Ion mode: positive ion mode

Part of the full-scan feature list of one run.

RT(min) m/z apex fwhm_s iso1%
17.13 547.374 4.9e1 4 -
17.13 719.542 4.8e1 6 -
17.13 229.142 3.8e1 8 -
17.14 510.490 1.2e2 41 -
17.14 491.419 1.2e2 8 -
17.14 507.457 1.2e2 6 -
17.14 532.466 1.1e2 3 -
17.14 554.560 1.1e2 11 -
17.14 354.285 5.7e1 5 -
17.14 761.590 4.5e1 4 -
17.15 605.566 1.3e2 12 -
17.15 630.587 1.2e2 9 -
17.15 627.534 1.0e2 17 -
17.15 671.567 8.9e1 3 -
17.15 729.596 6.4e1 6 -
17.15 433.344 6.0e1 4 -
17.15 215.125 5.2e1 7 -
17.15 768.664 4.7e1 4 -
17.15 739.628 4.4e1 3 -
17.16 452.403 1.3e2 7 -
17.16 702.558 1.2e2 7 -
17.16 598.536 1.2e2 6 -
17.16 501.401 1.0e2 5 -
17.16 619.583 1.0e2 10 -
17.16 405.317 1.0e2 36 -
17.16 453.407 8.7e1 6 -
17.16 638.654 7.9e1 5 -
17.16 397.339 7.1e1 10 -
17.16 680.600 6.2e1 4 -
17.16 368.306 6.1e1 5 -
17.16 511.402 5.8e1 3 -
17.17 613.524 1.2e2 15 -
17.17 505.442 1.2e2 7 -
17.17 523.490 1.2e2 11 -
17.17 449.379 1.1e2 33 -
17.17 555.452 1.0e2 7 -
17.17 593.576 1.0e2 6 -
17.17 714.602 9.0e1 10 -
17.17 533.367 7.6e1 8 -
17.17 102.090 7.2e1 32 -
17.17 498.494 6.4e1 4 -
17.17 413.280 5.9e1 6 -
17.17 291.252 5.5e1 28 -
17.17 650.534 5.4e1 4 -
17.17 789.609 5.1e1 3 -
17.17 758.601 4.3e1 7 -
17.17 588.538 1.2e2 35 -
17.17 584.490 1.2e2 8 -
17.17 491.424 1.1e2 31 -
17.17 478.426 1.1e2 8 -
17.17 520.479 1.1e2 4 -
17.17 429.315 1.0e2 9 -
17.17 607.591 1.0e2 7 -
17.17 544.465 8.4e1 6 -
17.17 597.497 8.4e1 14 -
17.17 394.338 8.1e1 3 -
17.17 666.684 6.7e1 10 -
17.17 688.528 6.2e1 3 -
17.18 559.477 1.2e2 5 -
17.18 459.348 1.2e2 19 -
17.18 644.612 9.4e1 5 -
17.18 512.519 8.2e1 12 -
17.18 420.340 7.8e1 4 -
17.18 581.585 7.8e1 5 -
17.18 661.625 7.0e1 4 -
17.18 724.643 6.7e1 3 -
17.18 403.306 6.5e1 8 -
17.18 577.407 5.8e1 3 -
17.18 639.660 4.4e1 5 -
17.19 560.508 1.2e2 5 -
17.19 551.519 1.2e2 8 -
17.19 467.426 1.1e2 8 -
17.19 464.410 1.0e2 21 -
17.19 660.639 9.8e1 10 -
17.19 423.355 9.5e1 7 -
17.19 395.334 9.0e1 22 -
17.19 417.306 8.5e1 6 -
17.19 747.572 6.6e1 8 -
17.19 402.296 5.9e1 6 -
17.19 705.510 5.6e1 7 -
17.19 702.686 5.6e1 7 -
17.19 801.638 3.7e1 4 -
17.20 487.380 1.3e2 20 -
17.20 506.459 1.2e2 4 -
17.20 545.468 1.2e2 35 -
17.20 513.416 1.1e2 36 -
17.20 475.393 1.1e2 27 -
17.20 499.402 1.1e2 24 53
17.20 515.424 1.0e2 3 -
17.20 466.415 9.8e1 10 -
17.20 641.537 9.8e1 8 -
17.20 478.420 9.5e1 7 -
17.20 489.341 8.2e1 3 -
17.20 663.641 7.1e1 12 -
17.20 486.391 7.0e1 8 -
17.20 383.331 6.4e1 14 -
17.20 790.604 6.2e1 3 -
17.20 457.346 5.9e1 12 -
17.20 336.298 5.4e1 3 -
17.20 716.689 4.1e1 6 -
17.21 642.565 1.2e2 16 -
17.21 626.550 1.0e2 7 -
17.21 483.384 9.4e1 5 -
17.21 567.471 7.6e1 5 -
17.21 717.575 6.3e1 6 -
17.21 652.569 6.3e1 3 -
17.21 674.498 5.3e1 6 -
17.21 406.330 4.2e1 6 -
17.22 437.376 9.8e1 31 -
17.22 408.363 7.8e1 4 -
17.22 611.182 5.9e1 8 -
17.22 352.303 4.9e1 14 -
17.22 444.338 4.8e1 4 -
17.22 542.563 3.8e1 4 -
17.22 259.153 3.2e1 4 -
17.22 595.595 9.1e1 9 -
17.22 367.315 7.0e1 7 -
17.23 533.475 1.2e2 15 -
17.23 579.562 9.6e1 5 -
17.23 704.695 6.4e1 12 -
17.23 570.593 4.5e1 5 -
17.23 195.124 4.0e1 10 -
17.23 906.264 3.6e1 6 -
17.23 537.161 3.1e1 5 -
17.24 547.488 1.3e2 13 -
17.24 598.525 1.2e2 5 -
17.24 616.481 1.1e2 4 -
17.24 439.394 8.5e1 6 -
17.24 490.424 8.3e1 3 -
17.24 435.364 7.4e1 12 -
17.24 431.325 5.8e1 6 -
17.24 722.580 5.3e1 2 -
17.24 433.353 5.2e1 4 -
17.24 675.658 5.0e1 4 -
17.24 369.315 4.6e1 11 -
17.25 582.586 1.2e2 4 -
17.25 561.497 1.2e2 7 -
17.25 657.560 1.1e2 5 -
17.25 726.639 9.3e1 4 -
17.25 380.328 8.7e1 8 -
17.25 568.472 8.4e1 4 -
17.25 512.510 7.9e1 10 -
17.25 417.316 7.5e1 9 -
17.25 554.461 6.1e1 5 -
17.25 182.191 5.4e1 11 -
17.25 359.234 3.8e1 4 -
17.25 103.958 3.6e1 11 -
17.26 662.638 1.2e2 5 -
17.26 503.418 1.2e2 9 -
17.26 505.444 1.1e2 6 -
17.26 475.395 1.0e2 3 -
17.26 629.544 1.0e2 9 -
17.26 315.177 3.3e1 6 -
17.27 533.470 1.1e2 4 -
17.27 597.511 9.9e1 4 -
17.27 611.529 9.8e1 5 -
17.27 530.451 9.5e1 12 -
17.27 655.560 9.4e1 3 -
17.27 744.593 9.2e1 9 -
17.27 746.565 7.7e1 3 -
17.27 502.411 7.6e1 5 -
17.27 511.400 5.7e1 7 -
17.27 749.549 4.3e1 3 -
17.27 229.141 3.9e1 14 -
17.28 499.394 1.1e2 7 -
17.28 483.397 9.7e1 3 -
17.28 544.473 9.1e1 8 -
17.28 525.411 7.0e1 5 -
17.28 403.298 5.8e1 13 -
17.28 413.286 5.4e1 6 -
17.28 583.588 5.2e1 5 -
17.28 541.556 4.7e1 7 -
17.28 442.346 4.3e1 5 -
17.28 653.670 4.1e1 5 -
17.28 355.289 3.8e1 6 -
17.28 612.191 3.7e1 3 -
17.28 491.423 1.2e2 10 -
17.28 469.400 1.1e2 5 -
17.28 703.565 9.8e1 3 -
17.28 467.417 9.5e1 9 -
17.28 616.470 9.2e1 8 -
17.28 516.440 8.3e1 6 -
17.28 411.356 7.6e1 10 -
17.28 690.681 7.6e1 5 -
17.28 756.648 6.5e1 4 -
17.28 539.431 5.4e1 4 -
17.28 426.394 5.1e1 5 -
17.28 788.630 4.7e1 4 -
17.29 449.379 1.1e2 32 -
17.29 477.411 1.0e2 11 -
17.29 515.419 9.2e1 5 -
17.29 728.622 8.6e1 3 -
17.29 581.575 8.4e1 6 -
17.29 536.171 5.2e1 11 -
17.30 544.464 9.7e1 4 -
17.30 712.617 8.6e1 9 -
17.30 745.585 5.6e1 5 -
17.30 704.708 5.3e1 8 -
17.31 335.278 1.3e2 20 -
17.31 517.436 1.2e2 6 -
17.31 450.388 9.7e1 6 -
17.31 515.429 9.7e1 7 -
17.31 541.443 9.5e1 11 -
17.31 752.540 8.2e1 5 -
17.31 453.408 7.8e1 3 -
17.31 381.317 7.6e1 12 -
17.31 488.393 6.3e1 4 -
17.31 385.300 6.3e1 5 -
17.31 382.328 3.8e1 5 -
17.32 622.622 1.2e2 7 52
17.32 670.579 1.2e2 5 -
17.32 633.582 1.2e2 4 -
17.32 676.672 8.3e1 4 -
17.32 383.328 5.9e1 2 -
17.32 354.283 5.2e1 7 -
17.32 402.298 5.2e1 7 -
17.33 684.599 1.3e2 18 -
17.33 530.445 1.1e2 16 -
17.33 747.540 1.0e2 5 -
17.33 429.317 1.0e2 11 47
17.33 569.469 8.9e1 4 -
17.33 397.337 7.3e1 10 -
17.33 742.621 7.3e1 4 -
17.33 661.507 5.4e1 4 -
17.33 774.602 4.5e1 5 -
17.33 677.473 3.3e1 4 -
17.33 331.209 3.2e1 5 -
17.33 619.579 1.2e2 5 -
17.33 643.544 9.5e1 4 -
17.33 439.388 9.1e1 10 -
17.33 371.280 7.6e1 6 -
17.33 736.548 7.2e1 3 -
17.33 422.369 6.3e1 5 -
17.33 711.618 5.3e1 4 -
17.33 716.699 4.5e1 7 -
17.34 532.476 1.3e2 18 -
17.34 591.544 1.2e2 5 -
17.34 480.435 1.1e2 6 -
17.34 559.486 1.1e2 10 -
17.34 607.595 9.7e1 3 -
17.34 667.560 7.1e1 4 -
17.34 502.423 6.4e1 11 -
17.34 448.381 5.9e1 7 -
17.34 377.315 4.3e1 4 -
17.34 358.262 4.3e1 9 -
17.34 732.728 4.2e1 7 -
17.34 569.588 4.1e1 4 -
17.35 527.424 1.2e2 7 -
17.35 417.313 9.6e1 7 -
17.35 685.442 8.7e1 6 -
17.35 554.459 6.6e1 4 -
17.35 195.122 4.6e1 6 -
17.35 804.612 3.6e1 4 -
17.36 575.515 9.5e1 5 -
17.36 621.609 8.1e1 4 -
17.36 668.590 7.6e1 3 -
17.36 715.613 6.8e1 4 -
17.36 678.590 4.7e1 4 -
17.36 336.293 4.6e1 3 -
17.36 625.638 4.2e1 4 -
17.36 355.283 3.9e1 6 -
17.36 598.628 3.3e1 4 -
17.37 561.497 1.2e2 4 -
17.37 660.629 1.1e2 10 -
17.37 533.469 1.1e2 6 -
17.37 481.440 1.0e2 2 -
17.37 643.561 9.2e1 5 -
17.37 747.553 8.9e1 9 -
17.37 490.431 6.8e1 6 -
17.37 486.399 6.7e1 5 -
17.37 725.607 5.7e1 4 -
17.38 446.334 6.3e1 6 -
17.38 729.591 5.5e1 4 -
17.38 369.309 4.3e1 4 -
17.39 505.435 1.2e2 10 -
17.39 596.607 1.2e2 14 -
17.39 589.536 1.1e2 6 -
17.39 630.592 1.1e2 15 -
17.39 626.544 1.1e2 7 -
17.39 568.578 1.0e2 5 -
17.39 465.405 1.0e2 15 -
17.39 504.437 1.0e2 27 -
17.39 658.618 9.7e1 11 -
17.39 516.438 9.0e1 6 -
17.39 476.412 8.7e1 18 -
17.39 625.533 8.6e1 15 -
17.39 450.391 8.2e1 9 -
17.39 489.333 7.9e1 4 -
17.39 740.650 7.0e1 6 -
17.39 425.368 6.9e1 5 -
17.39 420.336 6.4e1 7 -
17.39 948.726 6.4e1 5 -
17.39 749.561 5.8e1 7 -
17.39 953.677 4.9e1 4 -
17.39 949.743 4.7e1 4 -
17.39 503.333 3.7e1 5 -
17.39 574.510 1.3e2 9 -
17.39 612.524 1.3e2 3 -
17.39 702.544 1.2e2 3 -
17.39 523.488 1.2e2 7 -
17.39 452.404 1.2e2 16 -
17.39 577.535 1.2e2 10 -
17.39 616.573 1.0e2 6 -
17.39 640.556 9.9e1 8 -
17.39 726.629 9.2e1 18 -
17.39 555.456 8.9e1 8 -
17.39 462.396 7.0e1 6 -
17.39 630.484 6.4e1 12 -
17.39 486.392 5.9e1 5 -
17.39 953.699 5.2e1 8 -
17.39 541.546 4.5e1 5 -
17.39 708.730 4.2e1 5 -
17.40 650.649 1.1e2 20 -
17.40 657.567 1.1e2 5 -
17.40 904.696 1.0e2 5 71
17.40 690.666 9.7e1 6 -
17.40 579.555 9.7e1 3 -
17.40 453.404 9.0e1 3 -
17.40 746.576 8.8e1 19 -
17.40 721.564 7.5e1 2 -
17.40 395.339 7.4e1 6 -
17.40 678.692 6.9e1 5 -
17.40 652.668 6.7e1 7 -
17.40 773.241 6.6e1 11 -
17.40 511.397 6.5e1 11 -
17.40 471.371 6.2e1 6 -
17.40 705.690 4.2e1 7 -
17.41 492.438 1.1e2 8 -
17.41 554.549 1.1e2 6 -
17.41 544.468 9.5e1 13 -
17.41 655.565 9.2e1 6 -
17.41 478.426 8.7e1 11 -
17.41 624.642 8.1e1 2 -
17.41 385.294 5.6e1 4 -
17.41 570.586 4.5e1 4 -
17.41 918.697 4.3e1 3 -
17.41 611.188 4.1e1 5 -
17.42 662.636 1.2e2 9 -
17.42 865.634 8.6e1 4 -
17.42 567.560 8.0e1 6 -
17.42 609.517 7.9e1 5 -
17.42 399.306 6.9e1 4 -
17.42 422.364 6.2e1 12 -
17.42 500.406 5.6e1 4 -
17.42 569.588 4.6e1 4 -
17.42 789.602 4.6e1 3 -
17.43 648.632 1.2e2 8 -
17.43 519.447 1.2e2 2 -
17.43 436.385 6.9e1 14 -
17.43 687.564 6.4e1 5 -
17.43 291.251 5.9e1 6 -
17.43 666.693 5.7e1 5 -
17.43 715.579 5.5e1 4 -
17.43 398.358 5.1e1 4 -
17.43 406.334 3.7e1 6 -
17.44 546.488 1.3e2 25 -
17.44 489.407 1.1e2 7 -
17.44 644.605 1.0e2 7 -
17.44 672.627 9.8e1 10 -
17.44 568.464 7.5e1 8 -
17.44 682.616 7.3e1 3 -
17.44 660.502 7.0e1 4 -
17.44 713.600 6.0e1 5 -
17.44 322.297 5.7e1 21 -
17.44 477.412 1.2e2 17 -
17.44 821.596 1.1e2 7 69
17.44 575.515 1.1e2 12 -
17.44 415.298 9.2e1 3 -
17.44 732.582 7.6e1 2 -
17.44 540.434 6.0e1 5 -
17.44 790.606 5.6e1 4 -
17.44 702.677 5.5e1 6 -
17.44 837.574 5.1e1 5 -
17.44 349.295 4.1e1 6 -
17.45 712.611 1.1e2 8 -
17.45 533.478 9.8e1 3 -
17.45 595.587 9.1e1 5 -
17.45 774.244 5.6e1 12 -
17.45 367.314 5.2e1 11 -
17.45 837.588 5.1e1 4 -
17.46 610.618 1.2e2 19 -
17.46 701.591 1.1e2 5 -
17.46 467.425 9.2e1 12 -
17.46 541.441 8.6e1 9 -
17.46 671.577 7.9e1 4 -
17.46 408.358 7.7e1 3 -
17.46 778.580 6.5e1 5 -
17.46 354.285 4.7e1 3 -
17.46 775.234 3.8e1 4 -
17.47 507.457 1.2e2 5 -
17.47 480.437 1.1e2 8 -
17.47 627.533 1.0e2 6 -
17.47 674.640 9.3e1 6 -
17.47 478.428 8.8e1 4 -
17.47 393.317 7.9e1 19 -
17.47 423.354 7.9e1 6 -
17.47 411.351 7.1e1 4 -
17.47 688.670 6.6e1 5 -
17.47 182.192 4.8e1 11 -
17.47 762.230 4.4e1 7 -
